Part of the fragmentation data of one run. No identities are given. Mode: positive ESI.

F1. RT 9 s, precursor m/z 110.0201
'72.9374': 26.7, '87.0042': 100.0, '90.9476': 8.5, '96.0093': 10.0

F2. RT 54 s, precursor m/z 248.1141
'98.8852': 5.5, '201.0218': 5.0, '217.0944': 7.3, '230.1026': 11.7, '248.1145': 100.0

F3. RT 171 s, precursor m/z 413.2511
'58.9220': 4.6, '70.0656': 9.6, '72.0810': 10.7, '84.0810': 11.8, '93.0869': 5.3, '116.0706': 6.5, '144.1489': 6.9, '377.2790': 15.6, '413.2519': 100.0

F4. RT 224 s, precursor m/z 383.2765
'134.1680': 4.3, '137.8476': 4.4, '215.1639': 5.2, '301.1555': 22.9, '383.2783': 100.0

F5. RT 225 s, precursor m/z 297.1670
'63.9516': 5.7, '246.0249': 7.3, '279.1567': 14.5, '297.1647': 100.0

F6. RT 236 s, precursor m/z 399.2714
'62.0602': 5.1, '70.0653': 6.3, '72.0811': 11.3, '81.0698': 6.5, '145.9082': 5.4, '158.1689': 6.1, '337.2715': 8.6, '399.2714': 100.0

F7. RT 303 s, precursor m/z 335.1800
'58.0842': 13.2, '80.0497': 93.7, '195.8731': 16.2, '223.8889': 16.8, '335.1838': 100.0

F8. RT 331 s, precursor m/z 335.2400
'81.0699': 30.8, '165.0750': 29.8, '169.1010': 35.5, '175.1114': 28.3, '211.1476': 100.0, '225.0373': 26.1, '265.1937': 29.1, '291.2074': 34.6, '317.2270': 56.3

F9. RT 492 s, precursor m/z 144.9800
'62.9294': 19.2, '103.9555': 14.6, '121.9661': 100.0

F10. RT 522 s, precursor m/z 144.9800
'62.9295': 19.9, '103.9556': 14.8, '121.9662': 100.0

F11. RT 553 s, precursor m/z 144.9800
'62.9295': 20.2, '103.9556': 13.7, '121.9663': 100.0

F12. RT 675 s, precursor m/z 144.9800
'62.9296': 21.4, '103.9559': 12.6, '121.9663': 100.0

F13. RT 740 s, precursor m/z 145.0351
'62.9294': 4.3, '84.9597': 12.9, '97.0075': 7.4, '121.9661': 20.8, '122.0192': 100.0

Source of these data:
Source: Mus musculus
Mass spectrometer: Q Exactive
Setting: chronic disruption of rhythms
Strain: C57BL/6N
Latitude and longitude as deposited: 40.10 N, 107.25 W
Treatment: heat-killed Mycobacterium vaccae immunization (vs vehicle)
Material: feces
Method: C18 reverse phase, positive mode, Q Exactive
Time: day 62
Social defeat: SD
Dataset: ONR Primary - Stool
